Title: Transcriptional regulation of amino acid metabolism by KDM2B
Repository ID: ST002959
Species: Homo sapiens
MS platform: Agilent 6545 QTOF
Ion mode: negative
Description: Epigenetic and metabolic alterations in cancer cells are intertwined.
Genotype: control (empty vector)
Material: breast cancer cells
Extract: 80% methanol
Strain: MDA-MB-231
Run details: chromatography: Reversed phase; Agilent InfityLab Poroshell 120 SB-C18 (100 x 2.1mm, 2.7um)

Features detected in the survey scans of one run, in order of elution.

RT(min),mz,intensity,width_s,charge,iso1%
1.95,161.9889,3.9e4,10,-,-
1.96,111.0075,1.8e5,4,-,-
1.96,106.0213,6.9e4,13,-,-
1.96,209.0035,3.9e4,10,-,-
1.97,85.0281,1.3e5,3,-,-
1.97,311.0865,8.0e4,3,-,-
1.97,600.0313,8.0e4,8,-,-
1.97,268.0497,6.0e4,3,-,-
1.97,542.0467,5.8e4,9,-,-
1.98,520.0652,8.0e4,8,-,-
1.98,593.1353,4.9e4,5,-,-
1.98,253.9816,4.4e4,3,-,-
1.99,218.0198,5.4e4,3,-,-
1.99,289.0584,4.3e4,7,-,-
2.00,102.9554,3.1e5,5,-,-
2.00,321.0763,2.7e5,5,-,-
2.00,92.9265,2.3e5,4,-,-
2.00,157.0106,1.7e5,5,-,-
2.00,154.9270,1.3e5,5,-,-
2.00,295.0936,1.2e5,3,-,-
2.00,275.0888,1.1e5,5,-,-
2.00,198.9173,8.3e4,4,-,-
2.01,400.0790,2.3e5,3,-,-
2.01,258.1824,1.7e5,3,-,-
2.01,164.9560,1.0e5,4,-,-
2.01,285.1066,9.7e4,3,-,-
2.01,410.0883,8.1e4,5,-,-
2.02,148.9513,3.5e5,5,-,-
2.02,100.0073,9.8e4,16,-,-
2.02,253.0962,8.4e4,3,-,-
2.02,328.0585,5.3e4,5,-,-
2.02,315.0958,4.9e4,3,-,-
2.03,655.1091,1.6e5,6,1,24
2.03,278.0258,7.4e4,3,-,-
2.03,569.5578,5.6e4,4,-,-
2.03,600.1726,4.7e4,5,-,-
2.03,585.0231,4.5e4,6,2,87
2.03,558.5674,4.0e4,3,-,-
2.03,428.1651,3.8e4,4,-,-
2.03,589.5310,3.7e4,5,-,-
2.03,628.1466,3.7e4,4,-,-
2.04,320.0924,8.3e4,3,-,-
2.04,354.0617,7.1e4,5,-,-
2.04,731.1030,6.8e4,5,-,-
2.04,406.1836,6.3e4,3,-,-
2.04,126.0547,6.3e4,6,-,-
2.04,928.2109,4.7e4,4,2,120
2.04,104.0339,3.7e4,25,-,-
2.05,338.0669,3.3e5,5,-,-
2.05,709.1211,2.5e5,5,1,22
2.05,176.0240,1.7e5,7,-,-
2.05,917.2209,1.3e5,3,2,78
2.05,308.0157,1.1e5,5,-,-
2.05,649.1000,1.0e5,5,-,-
2.05,789.0899,8.7e4,5,-,-
2.05,272.0177,8.4e4,5,-,-
2.05,822.1904,8.1e4,3,-,-
2.05,244.0458,6.4e4,3,-,-
2.05,665.0642,6.0e4,5,1,34
2.05,304.0613,5.1e4,5,-,-
2.05,219.0801,5.0e4,3,-,-
2.05,228.0638,4.2e4,3,-,-
2.05,497.0796,3.8e4,3,-,-
2.06,292.0482,2.8e5,5,-,-
2.06,102.0547,2.7e5,5,-,-
2.06,182.9905,1.8e5,6,-,-
2.06,326.0491,1.6e5,4,1,14
2.06,365.9994,1.2e5,4,-,-
2.06,100.0754,1.2e5,3,-,-
2.06,421.0845,1.1e5,4,-,-
2.06,287.9812,9.4e4,3,-,-
2.06,224.0326,8.4e4,5,-,-
2.06,864.6434,8.2e4,4,2,65
2.06,291.0518,7.3e4,5,-,-
2.06,267.9966,7.0e4,5,-,-
2.06,251.0521,5.1e4,4,-,-
2.06,415.0768,4.6e4,3,-,-
2.06,203.1028,4.5e4,3,-,-
2.06,717.0355,4.4e4,5,-,-
2.06,844.1728,4.4e4,4,-,-
2.08,147.0286,3.5e5,7,-,-
2.08,161.0083,1.7e5,3,-,-
2.08,231.0142,1.4e5,4,-,-
2.08,397.0921,1.2e5,4,-,-
2.08,277.0860,9.4e4,4,-,-
2.08,214.0521,7.5e4,5,-,-
2.08,84.9497,4.5e4,8,-,-
2.08,166.0136,4.4e4,17,-,-
2.08,360.1418,4.4e4,3,-,-
2.08,387.9816,3.9e4,5,-,-
2.08,288.1201,3.8e4,4,-,-
2.08,261.0424,3.6e4,3,-,-
2.09,174.0401,6.0e4,4,-,-
2.09,340.0583,4.4e4,2,-,-
2.10,391.1128,2.3e5,3,1,15
2.10,359.0731,1.6e5,4,-,-
2.10,293.0816,7.8e4,7,-,-
2.10,88.0025,6.1e4,34,-,-
2.10,316.1515,3.9e4,4,-,-
2.11,216.0425,3.4e5,4,-,-
